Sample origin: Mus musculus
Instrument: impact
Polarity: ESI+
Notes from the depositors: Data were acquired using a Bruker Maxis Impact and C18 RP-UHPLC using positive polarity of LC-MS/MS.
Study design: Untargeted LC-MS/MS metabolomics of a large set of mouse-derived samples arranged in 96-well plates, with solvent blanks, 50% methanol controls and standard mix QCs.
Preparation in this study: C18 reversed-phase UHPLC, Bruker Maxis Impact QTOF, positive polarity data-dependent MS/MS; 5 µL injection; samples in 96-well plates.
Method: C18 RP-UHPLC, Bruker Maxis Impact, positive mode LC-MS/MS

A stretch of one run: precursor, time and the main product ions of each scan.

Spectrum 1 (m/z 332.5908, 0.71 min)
mz: [261.128,130.051,84.046,292.092,142.086,177.033,184.098,291.083,189.101,131.047,293.095,260.138,213.125,227.140]
I: [100,75,73,71,58,50,44,32,23,21,20,17,17,14]

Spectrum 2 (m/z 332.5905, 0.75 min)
mz: [261.127,130.051,84.046,292.091,142.087,177.034,184.098,291.084,131.046,213.126,159.060,293.099,262.129,155.030]
I: [100,58,57,56,50,47,36,27,20,19,17,15,14,14]

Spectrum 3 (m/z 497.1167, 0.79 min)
mz: [136.063,437.153,177.034,348.071,137.066,293.099,261.128,428.039,130.050,334.131,231.045,184.098,131.046,306.076]
I: [100,22,21,15,10,10,10,8,8,7,6,6,5,5]

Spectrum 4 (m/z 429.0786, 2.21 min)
mz: [130.051,191.048,261.034,375.066,88.024,172.060,201.053,390.074,338.096,194.041,212.057,199.039,357.058,372.071]
I: [100,45,43,40,29,22,18,16,16,15,15,15,14,13]

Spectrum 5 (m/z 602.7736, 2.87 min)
mz: [129.102,270.121,110.072,371.194,602.776,84.083,353.184,225.099,357.153,428.185,159.094,136.076,130.106,354.188]
I: [100,37,36,31,21,21,16,14,14,12,9,9,9,8]

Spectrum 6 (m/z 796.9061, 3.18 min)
mz: [796.905,505.277,129.104,673.367,294.184,388.146,459.182,212.105,259.105,700.366,199.072,359.176,674.369,488.249]
I: [100,36,29,29,26,22,20,17,14,12,11,11,10,9]

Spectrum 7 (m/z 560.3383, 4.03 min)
mz: [133.087,524.240,557.236,89.062,506.228,177.114,536.232,558.240,542.237]
I: [100,68,52,50,48,47,42,38,35]

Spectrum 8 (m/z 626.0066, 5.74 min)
mz: [623.032,624.033,622.029,541.009,540.008,559.019,478.993,477.992]
I: [100,17,15,12,4,3,3,2]

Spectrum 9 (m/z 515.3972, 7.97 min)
mz: [350.259,231.146,350.762,331.217,387.243,313.206,112.029,223.049,131.003,149.013,405.254,351.262,295.197,332.220]
I: [100,70,59,50,38,33,32,27,18,15,13,11,11,10]

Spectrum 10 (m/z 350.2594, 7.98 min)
mz: [331.218,313.206,131.003,149.012,223.053,295.196,332.220,167.024,112.029,314.212,231.145,296.204,109.101,333.224]
I: [100,60,34,29,28,25,24,22,9,9,6,5,5,4]

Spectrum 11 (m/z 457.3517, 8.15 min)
mz: [457.352,455.337]
I: [100,10]

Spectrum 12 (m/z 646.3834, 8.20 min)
mz: [217.124,325.218,261.151,161.061,326.222,218.127,262.154,175.113,177.092,367.225,327.226,391.228,255.138,162.064]
I: [100,91,52,21,18,16,10,7,5,5,3,3,3,2]

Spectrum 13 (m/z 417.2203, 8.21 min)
mz: [325.217,326.223,98.976]
I: [100,28,3]

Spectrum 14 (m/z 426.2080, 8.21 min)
mz: [325.217,326.221,338.099,340.098,341.100,339.101,327.219,358.074,175.111,398.097,269.161,309.188,412.324,342.035]
I: [100,19,11,4,4,4,4,4,3,3,3,3,3,2]

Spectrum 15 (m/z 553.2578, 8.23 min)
mz: [553.257,550.630,551.635,419.184,551.385]
I: [100,31,19,6,2]

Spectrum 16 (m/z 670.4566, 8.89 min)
mz: [670.458,667.449,283.260]
I: [100,6,5]

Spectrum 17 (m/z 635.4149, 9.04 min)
mz: [635.413,633.405,632.441,632.516]
I: [100,20,3,2]

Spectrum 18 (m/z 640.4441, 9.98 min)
mz: [640.441,639.403]
I: [100,5]

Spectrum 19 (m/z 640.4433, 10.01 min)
mz: [640.446,639.405,639.466]
I: [100,5,5]

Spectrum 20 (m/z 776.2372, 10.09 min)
mz: [355.072,299.063,359.029,356.072,285.012,371.100,223.066,429.090,281.051,357.067,372.106,430.086,286.013,341.020]
I: [100,55,38,38,26,25,24,21,15,13,11,11,11,11]
